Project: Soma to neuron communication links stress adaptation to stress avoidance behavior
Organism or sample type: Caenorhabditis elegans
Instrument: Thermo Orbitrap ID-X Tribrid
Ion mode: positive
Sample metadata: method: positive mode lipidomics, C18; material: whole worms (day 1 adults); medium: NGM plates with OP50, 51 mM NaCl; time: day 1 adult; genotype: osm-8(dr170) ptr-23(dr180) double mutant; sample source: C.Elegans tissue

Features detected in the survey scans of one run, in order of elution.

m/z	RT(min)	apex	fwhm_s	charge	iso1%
346.3330	16.34	2.1e5	6	-	-
844.6420	16.34	2.0e5	6	-	-
570.5465	16.34	1.6e5	8	-	-
667.5276	16.34	1.6e5	11	1	41
638.5353	16.34	1.4e5	8	-	-
1488.1731	16.37	7.8e5	6	1	98
766.5719	16.37	7.8e5	9	1	48
674.5718	16.37	7.0e5	9	1	53
810.6007	16.37	4.2e5	8	1	58
604.5784	16.37	3.2e5	6	-	-
690.6036	16.37	3.2e5	9	1	45
852.6477	16.37	3.0e5	8	1	64
850.6292	16.37	1.8e5	8	1	51
845.7107	16.37	1.4e5	11	-	-
1462.1576	16.39	9.9e5	6	1	89
824.6127	16.39	4.3e5	11	1	48
860.6849	16.39	3.9e5	6	-	-
761.6164	16.39	2.6e5	6	1	42
796.6191	16.39	2.3e5	8	1	51
740.5566	16.42	7.2e5	8	-	-
1436.1420	16.42	5.6e5	6	1	95
844.6545	16.42	3.9e5	5	-	-
740.5823	16.44	9.6e5	8	1	49
787.6684	16.44	6.8e5	9	1	53
768.6134	16.44	4.8e5	6	1	63
983.7272	16.47	1.5e5	6	-	-
648.5563	16.49	2.6e5	9	1	41
820.6986	16.49	2.2e5	6	-	-
726.6242	16.52	1.1e6	6	1	44
822.6005	16.52	1.0e6	8	1	50
683.5819	16.52	1.0e6	8	1	41
784.7025	16.52	8.9e5	6	1	57
511.5085	16.52	8.5e5	8	-	-
770.6518	16.52	6.0e5	6	1	42
756.6709	16.52	4.8e5	6	-	-
721.5374	16.52	2.1e5	6	-	-
586.5405	16.54	9.8e5	6	1	37
1413.1490	16.54	7.4e5	6	-	-
772.6298	16.54	6.0e5	6	-	-
580.5664	16.54	4.5e5	8	1	52
1474.1576	16.54	3.7e5	6	1	88
871.6978	16.57	1.2e6	6	1	51
800.6590	16.57	8.2e5	9	1	46
632.5589	16.57	6.6e5	6	1	35
831.6946	16.57	6.0e5	8	1	56
899.7289	16.57	5.4e5	6	1	55
1340.1444	16.57	5.1e5	6	-	-
655.6346	16.57	4.4e5	8	-	-
858.7031	16.57	3.2e5	6	-	-
702.5668	16.57	3.1e5	8	1	59
840.6462	16.57	3.0e5	8	1	67
1490.1533	16.57	3.0e5	6	1	108
912.7246	16.57	2.2e5	6	-	-
941.7764	16.57	2.0e5	6	-	-
272.1493	16.57	1.5e5	181	-	-
253.1798	16.57	1.5e5	56	-	-
297.2425	16.57	1.4e5	21	-	-
790.6320	16.60	8.7e5	6	1	42
798.6004	16.60	8.7e5	8	1	47
730.6168	16.60	7.0e5	6	-	-
770.6062	16.60	6.7e5	8	1	43
730.6079	16.60	6.5e5	6	-	-
768.5897	16.60	5.6e5	8	1	52
820.6878	16.60	3.6e5	6	-	-
1482.1236	16.60	2.9e5	8	1	96
788.6275	16.60	2.6e5	8	1	36
352.1966	16.60	1.5e5	87	-	-
260.1492	16.60	1.4e5	21	-	-
583.5409	16.62	1.6e6	6	1	37
758.2214	16.62	1.2e6	8	1	67
547.4697	16.62	1.1e6	6	1	39
612.5938	16.62	7.4e5	6	1	36
652.5879	16.62	5.8e5	11	1	31
568.5299	16.62	4.6e5	6	-	-
465.4666	16.62	3.7e5	6	-	-
598.5405	16.62	2.7e5	6	-	-
255.1591	16.62	1.9e5	64	-	-
339.2891	16.62	1.8e5	12	-	-
629.5120	16.65	5.2e5	11	1	40
805.6790	16.65	1.7e5	8	-	-
325.2735	16.65	1.5e5	8	-	-
756.6711	16.67	5.8e5	6	1	61
843.6945	16.67	2.1e5	9	1	65
674.5717	16.70	7.9e5	8	1	48
664.5851	16.70	7.9e5	6	1	45
687.6608	16.70	4.1e5	6	1	53
809.6506	16.70	3.6e5	6	1	60
781.5353	16.70	1.7e5	6	-	-
866.6628	16.70	1.5e5	9	-	-
565.5666	16.72	9.8e5	8	1	36
776.5798	16.72	8.7e5	9	1	39
786.6006	16.72	8.2e5	8	1	43
832.6866	16.72	7.7e5	6	1	54
1024.7323	16.72	6.6e5	6	1	61
610.6244	16.72	6.6e5	6	1	35
804.6113	16.72	5.9e5	9	1	55
478.3890	16.72	5.6e5	12	1	35
750.5582	16.72	4.7e5	40	-	-
842.6626	16.72	3.2e5	9	1	59
652.6715	16.72	2.9e5	6	-	-
